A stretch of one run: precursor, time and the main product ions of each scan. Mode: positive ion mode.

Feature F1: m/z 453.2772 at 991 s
big peaks (>50%): 95.086, 271.240, 121.101, 135.117, 109.101, 149.132, 123.117, 107.085, 81.070, 163.149, 349.272 | mid-size peaks (15-50%): 147.117, 161.132, 289.252, 175.148, 215.179, 133.103, 189.163, 201.163, 93.069, 331.262, 137.132, 119.086, 83.085, 105.070, 145.102, 187.147, 159.118

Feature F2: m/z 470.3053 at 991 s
big peaks (>50%): 349.272, 271.240, 95.086, 289.252, 123.117 | mid-size peaks (15-50%): 331.263, 189.163, 135.117, 121.101, 163.147, 149.134, 109.101, 350.277, 161.137, 175.146, 215.179, 201.163, 81.068, 133.101, 272.248, 107.087, 332.266, 119.086, 83.084, 147.116, 375.248, 151.146, 105.075

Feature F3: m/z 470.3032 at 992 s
big peaks (>50%): 349.273, 271.243 | mid-size peaks (15-50%): 289.251, 109.101, 331.266, 149.131, 123.116, 163.149, 95.087, 175.149, 147.116, 121.101, 135.117, 161.130, 201.161, 350.283, 81.069, 215.182, 107.084, 272.241, 119.084, 159.116, 133.102, 137.133, 219.171 | small peaks (<15%): 173.132, 177.162, 189.166

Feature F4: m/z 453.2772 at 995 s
big peaks (>50%): 95.086, 271.242, 109.101, 121.101, 149.132, 123.117, 135.117, 81.069, 107.086 | mid-size peaks (15-50%): 175.148, 349.272, 163.149, 289.251, 133.101, 147.117, 161.132, 189.165, 215.179, 201.163, 119.086, 93.069, 83.085, 137.132, 331.262, 177.163, 105.069, 145.101, 159.117

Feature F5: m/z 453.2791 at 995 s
big peaks (>50%): 95.086, 109.101, 271.241, 121.101, 123.117, 81.070, 135.117, 149.132, 349.272, 107.086, 163.147 | mid-size peaks (15-50%): 147.117, 175.148, 133.101, 161.132, 215.179, 289.251, 201.163, 93.070, 189.164, 137.132, 83.086, 331.262, 119.085, 187.148, 177.164, 105.070, 69.069

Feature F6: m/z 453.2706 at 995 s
big peaks (>50%): 271.241, 95.085, 109.101, 121.102, 123.117, 81.070, 135.117, 107.085, 149.132, 147.117, 349.273, 289.252 | mid-size peaks (15-50%): 161.133, 215.179, 175.147, 133.100, 119.085, 163.148, 93.069, 189.162, 83.085, 137.131, 201.162, 105.069, 331.261, 173.132, 69.068, 187.150

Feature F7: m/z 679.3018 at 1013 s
big peaks (>50%): 357.095 | mid-size peaks (15-50%): 679.305, 358.107 | small peaks (<15%): 359.099, 663.302, 663.400, 147.080, 95.104, 257.167, 243.134

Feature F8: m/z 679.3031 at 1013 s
big peaks (>50%): 357.095 | mid-size peaks (15-50%): 679.293, 358.095, 335.219 | small peaks (<15%): 663.304, 219.167, 677.326, 178.083, 290.252, 358.191, 269.165, 119.084, 203.173

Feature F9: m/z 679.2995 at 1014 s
big peaks (>50%): 357.097 | mid-size peaks (15-50%): 679.307, 358.103 | small peaks (<15%): 335.226, 663.320, 661.290, 306.214, 359.101, 203.161, 662.317, 181.159, 677.307

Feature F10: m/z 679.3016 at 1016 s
big peaks (>50%): 357.093 | mid-size peaks (15-50%): 679.310, 358.100 | small peaks (<15%): 663.316, 335.214, 661.284, 203.173, 165.198, 325.143, 137.140

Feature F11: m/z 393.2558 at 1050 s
big peaks (>50%): 81.069, 95.086, 121.101, 107.084, 109.101, 147.116, 123.116, 135.118, 149.132 | mid-size peaks (15-50%): 93.070, 105.071, 145.102, 133.102, 119.084, 215.182, 189.161, 163.149, 83.085, 137.133, 376.258, 159.117, 161.132, 175.147, 201.165, 173.134, 187.149, 69.069 | small peaks (<15%): 79.054

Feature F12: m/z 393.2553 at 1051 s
big peaks (>50%): 95.085, 81.069, 121.102, 109.101, 107.085, 135.117, 123.117, 93.070, 149.132 | mid-size peaks (15-50%): 119.086, 147.117, 133.100, 163.148, 215.179, 161.132, 175.147, 105.069, 159.116, 137.132, 187.150, 201.163, 271.241, 79.054, 69.070, 83.086, 145.104, 189.163, 67.054

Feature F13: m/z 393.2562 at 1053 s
big peaks (>50%): 95.085, 81.070, 121.101, 109.101, 107.085, 149.132 | mid-size peaks (15-50%): 135.117, 123.116, 93.070, 147.117, 119.086, 163.148, 133.101, 161.133, 105.069, 215.179, 175.148, 83.085, 271.240, 69.069, 201.163, 159.117, 137.131, 187.147, 145.101, 79.053, 173.133, 67.054

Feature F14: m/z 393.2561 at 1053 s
big peaks (>50%): 95.086, 81.070, 109.101, 107.085, 121.101, 149.132, 123.117, 135.116 | mid-size peaks (15-50%): 147.118, 93.070, 163.148, 119.085, 133.101, 105.070, 161.132, 215.180, 159.117, 175.148, 83.085, 271.242, 201.163, 137.132, 189.162, 187.147, 173.131, 69.070, 67.054, 145.101

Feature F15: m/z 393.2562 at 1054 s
big peaks (>50%): 95.085, 81.070, 121.101, 109.101, 107.086, 135.116, 149.132 | mid-size peaks (15-50%): 123.117, 93.070, 147.117, 119.085, 133.101, 105.070, 163.148, 161.132, 175.148, 215.179, 271.241, 83.085, 69.069, 137.133, 201.164, 159.117, 187.148, 145.101, 79.054, 189.164 | small peaks (<15%): 173.132

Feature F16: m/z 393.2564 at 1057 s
big peaks (>50%): 95.086, 81.070, 109.101, 121.101, 107.086, 149.132 | mid-size peaks (15-50%): 135.116, 123.117, 93.069, 147.117, 133.101, 119.086, 161.133, 215.179, 163.148, 105.070, 175.148, 159.117, 145.100, 271.241, 187.148, 69.070, 137.132, 83.085, 201.163, 189.163, 173.133, 79.053

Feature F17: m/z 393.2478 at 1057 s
big peaks (>50%): 95.086, 81.070, 109.101, 121.101, 107.085, 135.117, 149.133, 123.116 | mid-size peaks (15-50%): 93.070, 147.117, 119.085, 161.133, 133.102, 163.148, 105.069, 175.147, 201.165, 215.179, 69.070, 159.117, 271.241, 145.101, 67.054, 173.133, 137.132, 79.054, 189.164, 187.149

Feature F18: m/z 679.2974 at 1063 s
big peaks (>50%): 357.095, 679.304 | mid-size peaks (15-50%): 358.100 | small peaks (<15%): 289.245, 156.083, 317.207, 335.234, 677.312, 203.189, 259.212, 301.221, 339.261, 343.086, 336.220, 407.240, 478.369

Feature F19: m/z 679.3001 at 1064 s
big peaks (>50%): 357.095 | mid-size peaks (15-50%): 679.307, 358.098 | small peaks (<15%): 335.215, 305.230, 67.044, 135.118, 259.294, 219.167, 677.314, 480.920, 627.465, 358.185, 441.236

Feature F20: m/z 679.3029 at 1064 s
big peaks (>50%): 357.096 | mid-size peaks (15-50%): 679.312, 358.102 | small peaks (<15%): 677.302, 303.211, 335.238, 641.346, 263.230, 409.261, 425.256, 319.250, 229.278, 359.078, 411.363, 335.207, 482.254, 253.168

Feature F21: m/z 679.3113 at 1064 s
big peaks (>50%): 357.094, 679.309 | mid-size peaks (15-50%): 358.102 | small peaks (<15%): 359.096, 203.182, 335.278, 645.434, 335.213, 627.438, 309.244, 307.192, 293.188, 425.259, 215.155

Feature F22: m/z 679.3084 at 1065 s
big peaks (>50%): 357.095 | mid-size peaks (15-50%): 679.311, 358.099 | small peaks (<15%): 203.178, 233.189, 317.260, 281.259, 327.112, 301.198, 645.486, 301.073, 317.205, 273.255

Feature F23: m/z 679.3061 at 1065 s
big peaks (>50%): 357.099 | mid-size peaks (15-50%): 679.307, 358.097 | small peaks (<15%): 288.268, 203.174, 335.220, 317.217, 661.313, 441.260, 307.186, 356.154, 677.299, 161.156, 643.476

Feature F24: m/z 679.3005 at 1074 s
big peaks (>50%): 357.096, 679.303 | mid-size peaks (15-50%): 358.100 | small peaks (<15%): 201.159, 335.210, 358.198, 189.149, 616.856, 409.263

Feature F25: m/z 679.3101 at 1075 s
big peaks (>50%): 357.095, 679.312 | mid-size peaks (15-50%): 358.100 | small peaks (<15%): 201.168, 317.216, 335.217, 359.116, 151.102, 274.244, 271.237, 645.304, 219.180, 211.159, 203.176

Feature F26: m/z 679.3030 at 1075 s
big peaks (>50%): 357.096, 679.300 | mid-size peaks (15-50%): 358.097 | small peaks (<15%): 425.236, 317.213, 201.165, 305.197, 357.236, 99.044, 320.260, 335.217, 339.240

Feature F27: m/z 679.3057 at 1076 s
big peaks (>50%): 357.098, 679.309 | mid-size peaks (15-50%): 358.098 | small peaks (<15%): 407.258, 317.202, 333.218, 299.190, 335.229, 321.231, 359.098, 357.228, 640.309, 189.151, 219.166, 231.128, 677.307, 253.198

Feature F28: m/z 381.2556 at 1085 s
big peaks (>50%): 95.085, 109.100, 81.069, 123.117, 121.100 | mid-size peaks (15-50%): 107.086, 259.241, 277.250, 163.147, 135.118, 83.085, 97.100, 93.070, 149.132, 69.070, 133.102, 79.053, 105.070, 119.085, 67.055, 189.165 | small peaks (<15%): 203.181, 111.116, 260.242, 137.133, 147.114, 177.164, 161.132

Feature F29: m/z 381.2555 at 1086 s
big peaks (>50%): 95.085, 81.069, 121.100, 109.101, 107.085 | mid-size peaks (15-50%): 123.117, 259.241, 135.116, 83.084, 149.134, 93.069, 277.252, 163.147, 69.069, 97.101, 203.177, 133.101, 105.070, 147.116, 189.165, 137.132, 119.085 | small peaks (<15%): 67.054, 177.164, 111.115, 79.054, 161.133, 260.243

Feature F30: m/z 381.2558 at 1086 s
big peaks (>50%): 95.085, 81.069, 109.101, 107.085, 121.101 | mid-size peaks (15-50%): 123.117, 259.241, 135.116, 277.251, 83.085, 149.132, 163.147, 69.070, 93.069, 97.102, 67.054, 133.100, 137.132, 105.069, 203.177, 189.163, 119.084, 177.166, 147.115 | small peaks (<15%): 79.054, 111.117, 96.089, 175.145

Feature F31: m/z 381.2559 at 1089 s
big peaks (>50%): 95.085, 81.070, 109.101, 107.085 | mid-size peaks (15-50%): 121.100, 259.241, 83.085, 123.117, 149.132, 135.115, 163.149, 69.070, 277.250, 97.101, 93.070, 147.117, 203.178, 133.100, 67.054, 161.132, 189.164, 137.132 | small peaks (<15%): 105.069, 111.116, 177.164, 119.084, 79.054, 175.150

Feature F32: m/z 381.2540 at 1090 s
big peaks (>50%): 95.086, 109.101, 81.069, 107.085, 259.242, 123.116, 121.101 | mid-size peaks (15-50%): 277.251, 163.147, 83.085, 149.133, 135.119, 93.069, 97.100, 69.069, 203.178, 67.053, 161.133, 189.164, 147.117, 111.116, 137.132, 79.054, 119.085, 175.148 | small peaks (<15%): 105.070, 133.100, 260.241

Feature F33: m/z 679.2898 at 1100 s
big peaks (>50%): 357.097 | small peaks (<15%): 358.106, 425.240, 317.221, 677.285, 339.243, 373.093, 221.225, 286.241, 335.208

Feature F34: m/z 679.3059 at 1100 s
big peaks (>50%): 357.095 | mid-size peaks (15-50%): 679.306 | small peaks (<15%): 358.101, 335.216, 118.103, 425.248, 339.300, 179.152, 426.254, 317.221

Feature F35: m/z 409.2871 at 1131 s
big peaks (>50%): 123.115, 135.116, 109.100, 121.100, 95.086, 81.069, 107.085, 133.101, 147.117, 149.132, 271.242 | mid-size peaks (15-50%): 161.132, 163.150, 83.084, 201.164, 349.276, 97.101, 105.069, 93.071, 175.148, 119.085, 177.163, 173.130, 215.179, 189.171, 187.146, 289.254, 331.261

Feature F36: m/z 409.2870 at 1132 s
big peaks (>50%): 95.085, 135.117, 147.117, 109.101, 149.132, 107.085, 81.071, 123.117, 271.241 | mid-size peaks (15-50%): 189.162, 161.131, 121.101, 175.149, 119.087, 163.147, 79.053, 289.253, 159.116, 201.163, 137.132, 145.102, 187.148, 105.068, 215.181, 133.101, 331.265, 83.085, 96.093

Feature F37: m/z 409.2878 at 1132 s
big peaks (>50%): 95.085, 135.117, 81.070, 109.100, 121.099, 107.084, 133.100, 123.116, 149.131, 147.117, 119.084 | mid-size peaks (15-50%): 201.162, 271.243, 161.132, 93.070, 289.257, 163.149, 83.084, 189.167, 175.147, 159.117, 145.103, 349.276, 215.179, 105.067, 177.165, 151.147, 331.265

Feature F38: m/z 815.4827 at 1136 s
big peaks (>50%): 321.240, 303.230 | mid-size peaks (15-50%): 322.255, 797.469, 339.255, 815.486, 285.220, 495.266, 287.239 | small peaks (<15%): 304.235, 305.250, 477.267, 798.469, 123.116, 799.478, 409.276, 319.226, 393.276, 779.475, 286.252, 373.227, 257.223, 288.253, 407.246, 267.194, 798.528, 225.238, 781.539

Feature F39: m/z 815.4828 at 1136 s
big peaks (>50%): 321.241, 303.232 | mid-size peaks (15-50%): 339.251, 322.247, 797.470, 287.236, 285.221, 319.225, 495.269, 304.231 | small peaks (<15%): 798.482, 305.243, 409.268, 477.264, 288.277, 391.239, 799.482, 286.221, 780.444, 163.149, 496.271, 340.267, 267.206, 373.225, 800.768, 283.239, 307.228, 306.296

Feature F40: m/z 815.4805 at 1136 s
big peaks (>50%): 321.242, 303.230 | mid-size peaks (15-50%): 797.480, 339.252, 287.232, 322.245, 285.221, 815.485, 495.253, 798.488 | small peaks (<15%): 304.237, 477.246, 319.220, 799.490, 267.213, 391.253, 797.620, 340.256, 409.263, 477.325, 779.462, 109.103, 305.254, 799.402, 337.246, 693.470, 257.229, 323.247

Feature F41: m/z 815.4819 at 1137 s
big peaks (>50%): 321.244, 303.233 | mid-size peaks (15-50%): 322.243, 797.489, 798.464, 285.216, 339.255 | small peaks (<15%): 304.237, 267.214, 495.260, 287.240, 391.246, 477.240, 478.243, 374.230, 301.215, 779.476, 799.487, 319.230, 304.294, 286.217, 373.257, 123.115, 291.230, 693.477, 711.462, 305.241, 408.239

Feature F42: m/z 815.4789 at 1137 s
big peaks (>50%): 321.246, 303.231 | mid-size peaks (15-50%): 287.235, 797.487, 322.241, 339.253, 798.478, 495.267 | small peaks (<15%): 477.243, 285.220, 304.236, 305.243, 391.247, 319.225, 799.485, 779.456, 267.209, 269.222, 288.229, 287.189, 496.255, 780.472, 291.227, 675.458, 340.257, 781.491, 289.249, 392.244

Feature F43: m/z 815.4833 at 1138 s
big peaks (>50%): 321.240, 303.230 | mid-size peaks (15-50%): 815.487, 797.480, 322.249 | small peaks (<15%): 339.255, 287.238, 798.485, 304.236, 477.246, 495.257, 285.223, 267.205, 799.486, 319.225, 373.225, 779.451, 391.248, 421.243, 233.165, 711.457, 305.240, 496.258, 355.282, 695.488, 340.256, 291.222, 292.225

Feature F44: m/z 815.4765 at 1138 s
big peaks (>50%): 321.240, 303.231 | mid-size peaks (15-50%): 797.485, 322.240, 287.237, 815.483, 339.253, 495.269 | small peaks (<15%): 798.494, 285.218, 304.238, 477.266, 319.221, 799.524, 391.243, 779.477, 780.474, 267.209, 269.225, 305.243, 321.336, 373.234, 340.263, 496.260, 407.233, 355.229, 123.117, 291.231

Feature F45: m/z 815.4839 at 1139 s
big peaks (>50%): 321.242, 303.228 | mid-size peaks (15-50%): 495.251, 322.239, 815.489, 339.253, 797.473, 287.235, 285.219 | small peaks (<15%): 798.459, 304.232, 477.249, 798.520, 391.248, 305.244, 799.488, 337.216, 267.217, 288.238, 340.258, 407.240, 291.237, 123.117, 269.239, 319.225, 301.214, 337.176, 478.240

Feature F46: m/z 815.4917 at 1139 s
big peaks (>50%): 321.240, 303.231 | mid-size peaks (15-50%): 797.485, 815.492, 339.252, 322.252, 285.223 | small peaks (<15%): 287.238, 798.481, 304.237, 495.257, 267.208, 799.470, 391.248, 779.462, 496.262, 693.469, 319.225, 305.246, 477.239, 257.223, 123.114, 409.251, 269.220, 780.449, 373.228, 167.113, 711.495

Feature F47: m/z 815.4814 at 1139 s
big peaks (>50%): 321.240, 303.231 | mid-size peaks (15-50%): 815.475, 322.245, 797.470, 339.251, 285.217 | small peaks (<15%): 287.232, 495.250, 304.241, 319.231, 267.213, 799.505, 391.242, 477.256, 798.566, 305.234, 269.221, 286.219, 798.483, 779.475, 271.256, 291.234, 339.323, 711.473, 123.118, 323.260, 145.097

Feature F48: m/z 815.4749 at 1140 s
big peaks (>50%): 321.239, 303.231 | mid-size peaks (15-50%): 797.478, 322.247, 285.221, 339.248, 287.233 | small peaks (<15%): 798.459, 304.234, 495.243, 477.251, 340.257, 267.213, 391.243, 779.452, 291.230, 798.616, 121.102, 496.255, 780.502, 799.477, 459.237, 693.473, 799.594, 107.086, 271.242, 409.246, 373.241

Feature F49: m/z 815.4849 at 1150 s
big peaks (>50%): 321.243, 303.230 | mid-size peaks (15-50%): 285.219, 339.250, 287.232, 797.486, 322.242, 815.483, 495.253, 267.211, 798.473, 711.472, 797.584, 304.231 | small peaks (<15%): 477.258, 391.239, 305.237, 319.227, 779.480, 355.220, 123.115, 495.327, 320.231, 340.260, 407.245, 269.232, 286.219, 799.475

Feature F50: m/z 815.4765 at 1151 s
big peaks (>50%): 321.244, 303.229 | mid-size peaks (15-50%): 339.251, 287.236, 797.477, 304.230, 322.249, 285.223, 495.260, 711.469, 477.246 | small peaks (<15%): 340.258, 798.467, 797.599, 319.224, 391.257, 267.203, 304.272, 305.242, 496.255, 799.493, 693.471, 201.159, 288.249, 291.252, 779.518, 459.236, 123.119

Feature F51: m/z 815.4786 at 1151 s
big peaks (>50%): 321.239, 303.233 | mid-size peaks (15-50%): 797.501, 339.248, 798.476, 815.489, 285.221, 287.233, 304.230, 269.223, 495.250, 322.247, 711.473, 373.232 | small peaks (<15%): 391.241, 459.232, 477.250, 797.602, 799.522, 147.120, 319.221, 779.474, 693.460, 391.286, 712.482, 694.451, 267.213, 340.301

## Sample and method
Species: Eremophila ramiflora
Acquired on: micrOTOF-Q II
Setting: eremean
Phylogenetic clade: h11
Material: leaf extract
Data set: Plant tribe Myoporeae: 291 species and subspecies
